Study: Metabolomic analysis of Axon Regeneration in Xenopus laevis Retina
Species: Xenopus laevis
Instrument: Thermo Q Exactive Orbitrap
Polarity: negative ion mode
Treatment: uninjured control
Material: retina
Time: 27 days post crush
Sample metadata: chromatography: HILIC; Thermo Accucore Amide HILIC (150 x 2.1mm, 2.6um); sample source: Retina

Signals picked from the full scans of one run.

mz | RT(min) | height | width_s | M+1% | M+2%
142.8956 | 0.10 | 3.4e4 | 6 | - | -
182.8960 | 0.10 | 2.8e4 | 7 | - | -
232.7636 | 0.10 | 2.8e4 | 4 | - | -
258.9159 | 0.10 | 2.5e4 | 7 | - | -
230.7660 | 0.10 | 2.4e4 | 4 | - | -
235.9258 | 0.10 | 1.8e4 | 7 | - | -
107.9926 | 0.10 | 1.8e4 | 5 | - | -
234.7613 | 0.10 | 1.7e4 | 4 | - | -
336.8588 | 0.10 | 1.5e4 | 7 | - | -
326.8299 | 0.10 | 1.5e4 | 9 | - | -
188.9324 | 0.10 | 1.5e4 | 4 | - | -
179.9020 | 0.10 | 1.4e4 | 7 | - | -
227.7936 | 0.10 | 1.4e4 | 7 | - | -
82.9528 | 0.10 | 1.2e4 | 8 | - | -
316.8010 | 0.10 | 8.6e3 | 7 | - | -
238.8580 | 0.10 | 6.8e3 | 7 | - | -
197.8892 | 0.10 | 6.0e3 | 7 | - | -
255.7704 | 0.10 | 5.5e3 | 4 | - | -
253.7725 | 0.10 | 5.1e3 | 5 | - | -
117.0182 | 0.10 | 4.2e3 | 8 | - | -
315.8042 | 0.10 | 4.2e3 | 15 | - | -
308.7695 | 0.10 | 4.1e3 | 7 | - | -
789.3953 | 0.10 | 4.1e3 | 8 | - | -
159.8859 | 0.10 | 3.5e3 | 7 | - | -
165.9021 | 0.10 | 3.3e3 | 3 | - | -
376.8125 | 0.10 | 3.2e3 | 4 | - | -
144.8926 | 0.12 | 9.4e3 | 12 | - | -
180.8114 | 0.12 | 3.4e3 | 8 | - | -
124.9539 | 0.12 | 2.2e3 | 22 | - | -
132.8628 | 0.13 | 5.2e3 | 7 | - | -
248.9604 | 0.15 | 3.3e4 | 6 | - | -
421.2267 | 0.15 | 2.6e4 | 6 | - | -
159.8685 | 0.15 | 2.6e4 | 6 | - | -
128.9585 | 0.15 | 2.5e4 | 5 | - | -
166.8323 | 0.15 | 2.1e4 | 4 | - | -
178.8147 | 0.15 | 2.0e4 | 7 | - | -
148.0064 | 0.15 | 1.9e4 | 6 | - | -
316.9479 | 0.15 | 1.9e4 | 6 | - | -
186.1030 | 0.15 | 1.9e4 | 6 | 13 | -
164.0039 | 0.15 | 1.8e4 | 7 | - | -
214.1345 | 0.15 | 1.8e4 | 6 | 11 | -
176.8166 | 0.15 | 1.8e4 | 7 | - | -
129.9747 | 0.15 | 1.7e4 | 6 | - | -
255.8220 | 0.15 | 1.7e4 | 4 | - | -
135.9699 | 0.15 | 1.7e4 | 3 | - | -
193.8149 | 0.15 | 1.7e4 | 4 | - | -
126.8799 | 0.15 | 1.6e4 | 8 | - | -
381.1601 | 0.15 | 1.5e4 | 4 | - | -
177.8647 | 0.15 | 1.4e4 | 6 | - | -
200.1188 | 0.15 | 1.4e4 | 6 | 12 | -
190.9998 | 0.15 | 1.3e4 | 7 | - | -
191.8545 | 0.15 | 1.3e4 | 7 | - | -
231.9314 | 0.15 | 1.3e4 | 7 | - | -
248.8869 | 0.15 | 1.3e4 | 8 | - | -
132.8694 | 0.15 | 1.2e4 | 7 | - | -
105.9592 | 0.15 | 1.1e4 | 12 | - | -
219.0964 | 0.15 | 1.0e4 | 7 | - | -
173.0842 | 0.15 | 1.0e4 | 6 | - | -
384.9355 | 0.15 | 9.2e3 | 7 | - | -
224.8032 | 0.15 | 8.7e3 | 7 | - | -
214.8795 | 0.15 | 8.5e3 | 8 | - | -
185.8650 | 0.15 | 8.2e3 | 8 | - | -
264.9345 | 0.15 | 8.1e3 | 6 | - | -
128.8769 | 0.15 | 7.7e3 | 7 | - | -
186.0013 | 0.15 | 7.4e3 | 6 | - | -
108.9344 | 0.15 | 6.9e3 | 6 | - | -
174.8641 | 0.15 | 6.6e3 | 7 | - | -
200.8049 | 0.15 | 6.5e3 | 6 | - | -
145.9407 | 0.15 | 6.4e3 | 7 | - | -
222.0800 | 0.15 | 6.3e3 | 4 | - | -
181.8991 | 0.15 | 6.3e3 | 7 | - | -
169.8731 | 0.15 | 6.2e3 | 7 | - | -
206.0123 | 0.15 | 5.9e3 | 6 | - | -
132.8706 | 0.15 | 5.8e3 | 4 | - | -
250.1116 | 0.15 | 4.6e3 | 8 | - | -
178.9035 | 0.15 | 4.0e3 | 6 | - | -
312.7311 | 0.15 | 3.9e3 | 8 | - | -
141.8670 | 0.15 | 3.7e3 | 6 | - | -
87.7106 | 0.15 | 3.1e3 | 6 | - | -
400.9094 | 0.15 | 3.1e3 | 8 | - | -
246.1247 | 0.15 | 2.9e3 | 5 | - | -
258.0464 | 0.15 | 2.8e3 | 7 | - | -
263.1150 | 0.15 | 2.8e3 | 7 | - | -
197.9626 | 0.15 | 2.7e3 | 9 | - | -
182.8993 | 0.15 | 2.6e3 | 20 | - | -
314.1124 | 0.15 | 2.4e3 | 13 | - | -
520.9101 | 0.15 | 2.3e3 | 6 | - | -
224.0771 | 0.15 | 2.2e3 | 8 | - | -
102.9556 | 0.17 | 1.0e4 | 8 | - | -
225.8970 | 0.17 | 6.5e3 | 8 | - | -
306.9193 | 0.17 | 3.2e3 | 8 | - | -
468.8968 | 0.17 | 2.5e3 | 6 | - | -
265.8509 | 0.17 | 2.1e3 | 17 | - | -
161.8489 | 0.17 | 1.6e3 | 7 | - | -
789.4142 | 0.20 | 2.7e3 | 20 | - | -
187.8621 | 0.22 | 2.1e3 | 12 | - | -
180.9723 | 0.24 | 2.7e4 | 4 | - | -
87.7143 | 0.26 | 2.0e3 | 27 | - | -
134.8607 | 0.29 | 1.9e3 | 5 | - | -
231.0707 | 0.29 | 1.4e3 | 10 | - | -
789.4289 | 0.31 | 2.0e3 | 25 | - | -
87.7161 | 0.31 | 1.7e3 | 9 | - | -
87.7181 | 0.31 | 1.4e3 | 5 | - | -
635.5831 | 0.31 | 1.3e3 | 9 | - | -
159.8685 | 0.33 | 1.6e4 | 8 | - | -
128.9584 | 0.33 | 1.4e4 | 8 | - | -
107.9926 | 0.33 | 1.3e4 | 8 | - | -
102.9556 | 0.33 | 9.1e3 | 4 | - | -
216.8766 | 0.34 | 2.6e3 | 13 | - | -
227.8940 | 0.34 | 2.3e3 | 12 | - | -
183.8570 | 0.34 | 1.7e3 | 14 | - | -
386.8414 | 0.34 | 1.7e3 | 6 | - | -
180.9723 | 0.40 | 3.2e4 | 9 | - | -
177.8647 | 0.40 | 2.1e4 | 10 | - | -
189.9309 | 0.40 | 1.9e4 | 10 | - | -
68.9944 | 0.40 | 1.9e4 | 22 | - | -
309.9583 | 0.40 | 1.1e4 | 9 | - | -
98.9055 | 0.40 | 9.0e3 | 9 | - | -
248.8869 | 0.40 | 8.5e3 | 10 | - | -
136.9087 | 0.40 | 6.7e3 | 14 | - | -
118.0134 | 0.40 | 6.3e3 | 7 | - | -
146.8909 | 0.40 | 4.7e3 | 10 | - | -
126.9347 | 0.40 | 4.7e3 | 6 | - | -
92.9267 | 0.40 | 3.3e3 | 6 | - | -
352.8537 | 0.40 | 3.1e3 | 7 | - | -
88.0027 | 0.40 | 2.5e3 | 7 | - | -
246.1247 | 0.40 | 2.3e3 | 17 | - | -
199.8863 | 0.40 | 2.2e3 | 16 | - | -
316.8746 | 0.40 | 2.1e3 | 8 | - | -
105.0181 | 0.40 | 1.9e3 | 6 | - | -
107.9845 | 0.40 | 1.9e3 | 7 | - | -
338.8591 | 0.40 | 1.8e3 | 6 | - | -
224.9824 | 0.40 | 1.3e3 | 9 | - | -
144.9908 | 0.41 | 1.9e4 | 19 | - | -
82.9528 | 0.41 | 9.8e3 | 9 | - | -
135.9699 | 0.41 | 9.4e3 | 10 | - | -
297.8271 | 0.43 | 1.4e3 | 40 | - | -
136.8634 | 0.45 | 2.3e3 | 10 | - | -
247.8502 | 0.45 | 1.3e3 | 27 | - | -
159.8684 | 0.50 | 1.7e4 | 7 | - | -
123.9009 | 0.50 | 1.6e4 | 4 | - | -
186.1030 | 0.50 | 1.4e4 | 6 | 10 | -
158.8699 | 0.50 | 6.0e3 | 25 | - | -
310.7333 | 0.50 | 4.4e3 | 12 | - | -
160.8670 | 0.50 | 4.3e3 | 10 | - | -
229.7907 | 0.50 | 3.5e3 | 10 | - | -
418.0809 | 0.50 | 3.2e3 | 10 | - | -
233.8271 | 0.50 | 2.7e3 | 17 | - | -
180.8776 | 0.50 | 2.5e3 | 7 | - | -
161.8748 | 0.50 | 1.6e3 | 9 | - | -
314.7289 | 0.52 | 5.2e3 | 12 | - | -
236.0957 | 0.52 | 3.5e3 | 36 | - | -
180.9886 | 0.52 | 2.6e3 | 16 | - | -
594.3219 | 0.52 | 2.1e3 | 26 | - | -
387.0781 | 0.52 | 2.0e3 | 12 | - | -
245.9886 | 0.52 | 1.9e3 | 32 | - | -
307.8560 | 0.52 | 1.3e3 | 13 | - | -
248.9604 | 0.54 | 3.2e4 | 7 | - | -
142.8956 | 0.54 | 3.0e4 | 9 | - | -
128.9585 | 0.54 | 2.7e4 | 8 | - | -
421.2268 | 0.54 | 2.4e4 | 10 | 26 | -
146.9376 | 0.54 | 2.2e4 | 6 | - | -
182.8960 | 0.54 | 1.6e4 | 9 | - | -
178.8147 | 0.54 | 1.4e4 | 9 | - | -
129.9747 | 0.54 | 1.3e4 | 8 | - | -
235.9258 | 0.54 | 1.3e4 | 9 | - | -
176.8165 | 0.54 | 1.1e4 | 9 | - | -
179.9020 | 0.54 | 1.1e4 | 8 | - | -
102.9556 | 0.54 | 1.0e4 | 7 | - | -
232.7636 | 0.54 | 1.0e4 | 9 | - | -
192.9282 | 0.54 | 9.5e3 | 9 | - | -
384.9356 | 0.54 | 8.4e3 | 13 | - | -
173.0842 | 0.54 | 8.3e3 | 10 | 8 | -
256.0494 | 0.54 | 7.0e3 | 10 | - | -
336.8589 | 0.54 | 6.8e3 | 12 | - | -
185.8650 | 0.54 | 5.7e3 | 15 | - | -
145.9407 | 0.54 | 5.0e3 | 16 | - | -
172.0832 | 0.54 | 4.8e3 | 14 | - | -
306.9666 | 0.54 | 4.3e3 | 12 | - | -
257.9190 | 0.54 | 3.8e3 | 7 | - | -
308.9641 | 0.54 | 3.0e3 | 16 | - | -
118.9296 | 0.54 | 2.7e3 | 7 | - | -
326.9035 | 0.54 | 2.5e3 | 10 | - | -
306.9193 | 0.54 | 2.4e3 | 9 | - | -
231.8290 | 0.54 | 2.3e3 | 27 | - | -
162.8347 | 0.54 | 2.3e3 | 10 | - | -
215.1379 | 0.54 | 2.2e3 | 14 | - | -
297.1531 | 0.54 | 1.7e3 | 9 | - | -
183.8476 | 0.54 | 1.6e3 | 14 | - | -
173.8674 | 0.54 | 1.3e3 | 12 | - | -
177.8647 | 0.55 | 2.1e4 | 6 | - | -
107.9926 | 0.55 | 1.9e4 | 6 | - | -
181.8602 | 0.55 | 6.4e3 | 21 | - | -
325.1843 | 0.55 | 4.3e3 | 7 | - | -
335.8620 | 0.55 | 3.4e3 | 10 | - | -
110.9326 | 0.55 | 3.3e3 | 8 | - | -
338.8592 | 0.55 | 3.1e3 | 7 | - | -
189.8915 | 0.55 | 2.1e3 | 29 | - | -
260.9164 | 0.55 | 2.0e3 | 10 | - | -
87.7160 | 0.55 | 2.0e3 | 9 | - | -
245.9472 | 0.55 | 1.8e3 | 18 | - | -
789.4569 | 0.55 | 1.8e3 | 5 | - | -
145.9487 | 0.55 | 1.6e3 | 6 | - | -
212.8819 | 0.55 | 1.6e3 | 17 | - | -
257.7680 | 0.55 | 1.4e3 | 12 | - | -
252.1085 | 0.55 | 1.3e3 | 23 | - | -
265.7499 | 0.55 | 1.3e3 | 6 | - | -
165.9021 | 0.57 | 2.2e3 | 20 | - | -
352.0727 | 0.57 | 1.5e3 | 18 | - | -
172.8671 | 0.59 | 3.0e4 | 9 | - | -
307.9607 | 0.59 | 2.9e4 | 9 | - | -
158.8458 | 0.59 | 2.6e4 | 9 | - | -
123.9009 | 0.59 | 1.8e4 | 6 | - | -
214.1345 | 0.59 | 1.6e4 | 10 | - | -
316.9479 | 0.59 | 1.6e4 | 9 | - | -
135.9699 | 0.59 | 1.5e4 | 7 | - | -
132.8693 | 0.59 | 1.5e4 | 6 | - | -
166.8323 | 0.59 | 1.4e4 | 9 | - | -
258.9158 | 0.59 | 1.4e4 | 9 | - | -
144.8938 | 0.59 | 1.3e4 | 10 | - | -
126.8799 | 0.59 | 1.2e4 | 7 | - | -
309.9584 | 0.59 | 1.2e4 | 9 | - | -
255.8220 | 0.59 | 1.1e4 | 9 | - | -
230.7660 | 0.59 | 1.1e4 | 9 | - | -
191.8544 | 0.59 | 1.0e4 | 12 | - | -
105.9592 | 0.59 | 9.7e3 | 8 | - | -
152.9245 | 0.59 | 8.2e3 | 8 | - | -
326.8300 | 0.59 | 8.0e3 | 10 | - | -
196.9464 | 0.59 | 7.7e3 | 10 | - | -
234.7612 | 0.59 | 7.3e3 | 12 | - | -
264.9345 | 0.59 | 7.2e3 | 10 | - | -
246.8049 | 0.59 | 6.5e3 | 26 | - | -
312.7312 | 0.59 | 6.2e3 | 10 | - | -
316.8010 | 0.59 | 5.9e3 | 6 | - | -
332.9220 | 0.59 | 5.9e3 | 12 | - | -
146.9649 | 0.59 | 5.8e3 | 10 | - | -
118.0035 | 0.59 | 5.6e3 | 14 | - | -
125.8980 | 0.59 | 5.6e3 | 10 | - | -
232.1089 | 0.59 | 4.9e3 | 12 | - | -
306.7723 | 0.59 | 4.8e3 | 5 | - | -
100.9038 | 0.59 | 4.4e3 | 18 | - | -
238.9315 | 0.59 | 4.2e3 | 14 | - | -
308.7694 | 0.59 | 4.1e3 | 8 | - | -
127.8962 | 0.59 | 3.8e3 | 10 | - | -
328.1279 | 0.59 | 3.7e3 | 14 | - | -
132.8707 | 0.59 | 3.7e3 | 7 | - | -
119.9458 | 0.59 | 3.6e3 | 16 | - | -
197.9626 | 0.59 | 3.5e3 | 6 | - | -
128.9319 | 0.59 | 3.4e3 | 9 | - | -
190.0034 | 0.59 | 3.3e3 | 10 | - | -
382.1636 | 0.59 | 3.0e3 | 19 | - | -
240.8551 | 0.59 | 3.0e3 | 10 | - | -
253.7726 | 0.59 | 3.0e3 | 9 | - | -
209.0612 | 0.59 | 3.0e3 | 13 | - | -
159.8443 | 0.59 | 2.9e3 | 9 | - | -
201.1221 | 0.59 | 2.8e3 | 7 | - | -
159.8778 | 0.59 | 2.7e3 | 7 | - | -
124.8934 | 0.59 | 2.3e3 | 6 | - | -
339.1999 | 0.59 | 2.3e3 | 5 | - | -
200.8712 | 0.59 | 2.3e3 | 23 | - | -
102.9008 | 0.59 | 2.2e3 | 22 | - | -
267.7480 | 0.59 | 2.2e3 | 34 | - | -
374.9066 | 0.59 | 2.1e3 | 13 | - | -
265.8510 | 0.59 | 2.1e3 | 7 | - | -
162.8653 | 0.59 | 1.9e3 | 16 | - | -
468.8968 | 0.59 | 1.9e3 | 9 | - | -
264.1354 | 0.59 | 1.9e3 | 26 | - | -
174.9553 | 0.59 | 1.8e3 | 17 | - | -
319.9788 | 0.59 | 1.8e3 | 8 | - | -
88.0027 | 0.59 | 1.8e3 | 6 | - | -
245.8527 | 0.59 | 1.7e3 | 24 | - | -
328.8268 | 0.59 | 1.5e3 | 6 | - | -
635.6080 | 0.59 | 1.5e3 | 10 | - | -
287.0781 | 0.59 | 1.4e3 | 5 | - | -
318.0871 | 0.59 | 1.4e3 | 8 | - | -
277.1306 | 0.61 | 2.2e3 | 18 | - | -
167.8358 | 0.62 | 2.5e4 | 14 | - | -
160.8683 | 0.62 | 2.4e3 | 19 | - | -
112.9961 | 0.62 | 1.4e3 | 7 | - | -
173.1034 | 0.62 | 1.2e3 | 13 | - | -
298.9430 | 0.64 | 2.0e4 | 5 | - | -
148.9516 | 0.64 | 7.5e3 | 4 | - | -
307.9608 | 0.67 | 3.0e4 | 6 | - | -
137.0081 | 0.67 | 3.0e4 | 4 | - | -
158.8458 | 0.67 | 2.9e4 | 6 | - | -
142.8956 | 0.67 | 2.9e4 | 12 | - | -
248.9604 | 0.67 | 2.8e4 | 6 | - | -
146.9376 | 0.67 | 2.6e4 | 5 | - | -
189.9309 | 0.67 | 2.4e4 | 5 | - | -
128.9585 | 0.67 | 2.1e4 | 5 | - | -
178.8147 | 0.67 | 1.9e4 | 5 | - | -
144.9908 | 0.67 | 1.8e4 | 15 | - | -
186.1030 | 0.67 | 1.8e4 | 6 | - | -
68.9944 | 0.67 | 1.6e4 | 9 | - | -
316.9480 | 0.67 | 1.5e4 | 6 | - | -
200.1188 | 0.67 | 1.4e4 | 6 | - | -
258.9159 | 0.67 | 1.3e4 | 5 | - | -
235.9259 | 0.67 | 1.3e4 | 6 | - | -
255.8220 | 0.67 | 1.2e4 | 6 | - | -
257.8192 | 0.67 | 1.1e4 | 6 | - | -
244.8066 | 0.67 | 1.1e4 | 14 | - | -
232.7635 | 0.67 | 1.1e4 | 6 | - | -
309.9584 | 0.67 | 1.1e4 | 6 | - | -
136.9088 | 0.67 | 1.1e4 | 6 | - | -
194.9880 | 0.67 | 1.0e4 | 18 | - | -
173.0843 | 0.67 | 1.0e4 | 5 | - | -
230.7660 | 0.67 | 9.3e3 | 6 | - | -
125.8991 | 0.67 | 8.9e3 | 6 | - | -
214.8795 | 0.67 | 8.1e3 | 4 | - | -
336.8589 | 0.67 | 8.1e3 | 6 | - | -
105.9592 | 0.67 | 7.7e3 | 9 | - | -
224.8033 | 0.67 | 7.1e3 | 5 | - | -
128.8770 | 0.67 | 6.7e3 | 5 | - | -
326.8301 | 0.67 | 6.5e3 | 8 | - | -
211.0646 | 0.67 | 6.0e3 | 5 | - | -
185.8650 | 0.67 | 5.8e3 | 6 | - | -
112.9823 | 0.67 | 5.7e3 | 17 | - | -
207.9180 | 0.67 | 5.5e3 | 4 | - | -
182.9879 | 0.67 | 4.3e3 | 9 | - | -
240.8552 | 0.67 | 3.9e3 | 4 | - | -
156.0558 | 0.67 | 3.8e3 | 6 | - | -
139.8959 | 0.67 | 3.2e3 | 17 | - | -
498.7839 | 0.67 | 2.9e3 | 6 | - | -
196.8520 | 0.67 | 2.8e3 | 8 | - | -
87.7175 | 0.67 | 2.6e3 | 14 | - | -
87.7159 | 0.67 | 2.6e3 | 7 | - | -
316.7267 | 0.67 | 2.2e3 | 28 | - | -
298.7407 | 0.67 | 1.9e3 | 12 | - | -
84.9893 | 0.67 | 1.6e3 | 10 | - | -
130.9914 | 0.67 | 1.4e3 | 22 | - | -
144.8926 | 0.69 | 8.9e3 | 17 | - | -
102.9556 | 0.71 | 6.8e3 | 8 | - | -
87.7186 | 0.73 | 1.3e3 | 7 | - | -
112.9823 | 0.81 | 4.2e3 | 8 | - | -
146.9649 | 0.81 | 3.4e3 | 6 | - | -
209.0037 | 0.81 | 1.2e3 | 15 | - | -
248.9604 | 0.85 | 3.2e4 | 5 | - | -
193.8149 | 0.85 | 2.8e4 | 5 | - | -
128.9585 | 0.85 | 2.3e4 | 5 | - | -
316.9479 | 0.85 | 1.6e4 | 5 | - | -
146.9377 | 0.85 | 1.6e4 | 5 | - | -
129.9747 | 0.85 | 1.2e4 | 6 | - | -
196.8107 | 0.85 | 1.2e4 | 7 | - | -
186.0013 | 0.85 | 8.0e3 | 6 | - | -
384.9355 | 0.85 | 8.0e3 | 5 | - | -
264.9345 | 0.85 | 6.9e3 | 4 | - | -
238.9315 | 0.85 | 5.4e3 | 6 | - | -
422.2305 | 0.85 | 5.2e3 | 5 | - | -
255.7704 | 0.85 | 3.2e3 | 12 | - | -
253.7725 | 0.85 | 2.4e3 | 8 | - | -
789.3892 | 0.85 | 2.4e3 | 20 | - | -
198.8078 | 0.87 | 1.4e4 | 6 | - | -
197.8006 | 0.87 | 1.9e3 | 13 | - | -
197.8021 | 0.88 | 4.2e3 | 6 | - | -
209.8332 | 0.90 | 1.2e4 | 18 | - | -
230.7660 | 0.92 | 7.7e3 | 16 | - | -
157.8715 | 0.94 | 3.0e4 | 7 | - | -
189.9308 | 0.94 | 2.0e4 | 4 | - | -
126.8799 | 0.94 | 1.6e4 | 12 | - | -
157.8702 | 0.94 | 1.5e4 | 10 | - | -
135.9699 | 0.94 | 1.3e4 | 8 | - | -
159.8685 | 0.94 | 1.2e4 | 5 | - | -
178.8797 | 0.94 | 1.1e4 | 12 | - | -
186.0012 | 0.94 | 8.4e3 | 4 | - | -
336.8590 | 0.94 | 7.2e3 | 6 | - | -
326.8301 | 0.94 | 6.3e3 | 5 | - | -
174.8642 | 0.94 | 6.1e3 | 6 | - | -
219.0964 | 0.94 | 6.0e3 | 5 | - | -
146.9650 | 0.94 | 5.7e3 | 4 | - | -
199.7993 | 0.94 | 4.8e3 | 8 | - | -
339.2000 | 0.94 | 4.5e3 | 19 | - | -
168.8747 | 0.94 | 4.4e3 | 7 | - | -
181.8991 | 0.94 | 3.9e3 | 13 | - | -
145.9407 | 0.94 | 3.7e3 | 13 | - | -
206.8397 | 0.94 | 3.4e3 | 10 | - | -
104.9527 | 0.94 | 3.0e3 | 5 | - | -
125.8718 | 0.94 | 3.0e3 | 10 | - | -
135.9117 | 0.94 | 2.9e3 | 8 | - | -
208.8367 | 0.94 | 2.7e3 | 5 | - | -
170.8717 | 0.94 | 2.6e3 | 17 | - | -
267.9529 | 0.94 | 2.6e3 | 12 | - | -
179.8407 | 0.94 | 2.6e3 | 9 | - | -
208.7860 | 0.94 | 2.5e3 | 4 | - | -
326.1878 | 0.94 | 2.4e3 | 17 | - | -
298.7406 | 0.94 | 2.0e3 | 12 | - | -
87.7088 | 0.94 | 2.0e3 | 16 | - | -
130.8740 | 0.94 | 1.8e3 | 10 | - | -
215.1380 | 0.94 | 1.6e3 | 10 | - | -
287.7466 | 0.94 | 1.5e3 | 20 | - | -
162.8343 | 0.95 | 3.1e3 | 13 | - | -
180.8989 | 0.97 | 3.4e4 | 8 | - | -
235.9259 | 0.97 | 1.1e4 | 14 | - | -
265.1480 | 0.97 | 8.8e3 | 5 | - | -
203.8439 | 0.97 | 7.0e3 | 13 | - | -
176.8165 | 0.97 | 6.7e3 | 7 | - | -
183.8476 | 0.97 | 6.2e3 | 9 | - | -
197.8122 | 0.97 | 5.6e3 | 7 | - | -
163.8461 | 0.97 | 5.0e3 | 6 | - | -
157.8621 | 0.97 | 3.9e3 | 15 | - | -
335.8621 | 0.97 | 3.2e3 | 17 | - | -
